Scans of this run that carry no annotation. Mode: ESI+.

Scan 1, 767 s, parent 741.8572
peak_mz = 430.917, 404.916, 401.951, 379.910, 362.931, 336.930, 265.961, 226.951, 200.953, 158.964
int = 251, 184, 216, 186, 334, 230, 433, 999, 511, 212

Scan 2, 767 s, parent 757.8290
peak_mz = 744.861, 566.893, 498.903, 489.951, 488.878, 430.903, 420.891, 407.150, 404.180, 226.953
int = 171, 250, 376, 188, 259, 435, 276, 174, 176, 999

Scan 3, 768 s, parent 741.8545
peak_mz = 584.405, 468.982, 404.911, 362.930, 336.927, 333.957, 310.917, 265.961, 226.952, 200.958
int = 194, 185, 466, 254, 451, 212, 191, 569, 999, 424

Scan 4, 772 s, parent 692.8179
peak_mz = 592.864, 434.899, 362.928, 354.907, 337.166, 336.926, 226.983, 226.951, 216.925, 200.954
int = 256, 203, 351, 261, 320, 311, 299, 999, 447, 302

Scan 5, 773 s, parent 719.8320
peak_mz = 717.580, 430.925, 421.199, 362.929, 329.239, 265.956, 242.926, 226.949, 200.951, 132.985
int = 297, 221, 211, 297, 284, 353, 462, 999, 396, 211

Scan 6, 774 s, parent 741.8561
peak_mz = 430.918, 404.913, 362.938, 336.925, 309.002, 265.963, 242.925, 226.950, 200.951, 158.966
int = 291, 194, 241, 420, 168, 490, 228, 999, 249, 233

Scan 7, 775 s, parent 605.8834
peak_mz = 545.428, 467.224, 336.936, 322.249, 265.963, 262.135, 230.059, 226.952, 200.955, 158.970
int = 139, 139, 340, 176, 525, 154, 156, 999, 442, 388

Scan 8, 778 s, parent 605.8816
peak_mz = 336.926, 305.172, 266.974, 265.964, 226.949, 221.980, 200.952, 197.970, 158.963, 129.987
int = 142, 135, 133, 330, 488, 183, 999, 164, 271, 226

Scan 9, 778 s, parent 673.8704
peak_mz = 656.355, 639.254, 404.901, 362.927, 336.927, 265.962, 242.923, 226.952, 200.954, 158.966
int = 175, 175, 266, 325, 765, 739, 215, 822, 999, 416

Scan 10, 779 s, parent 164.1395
peak_mz = 162.128, 150.125, 149.120, 148.116, 136.109, 135.103, 134.096, 120.081, 113.917, 108.091
int = 132, 93, 228, 157, 157, 999, 345, 320, 113, 82

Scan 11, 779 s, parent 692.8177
peak_mz = 404.918, 362.924, 352.893, 298.918, 284.907, 226.952, 216.922, 200.948, 158.963, 134.998
int = 222, 351, 113, 111, 142, 999, 236, 278, 380, 128

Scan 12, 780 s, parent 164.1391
peak_mz = 149.118, 148.111, 146.092, 137.103, 136.108, 135.104, 134.097, 122.084, 118.067, 107.071
int = 363, 716, 171, 147, 249, 999, 808, 144, 152, 137

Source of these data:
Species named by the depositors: Scleractinia
Acquired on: maXis
Preparation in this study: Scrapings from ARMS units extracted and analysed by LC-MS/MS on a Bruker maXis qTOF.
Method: maXis qTOF LC-MS
Material: ARMS unit scrapings
Setting: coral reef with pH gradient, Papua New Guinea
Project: Papua New Guinea pH gradient ARMS
Tags: marine, coral, ARMS
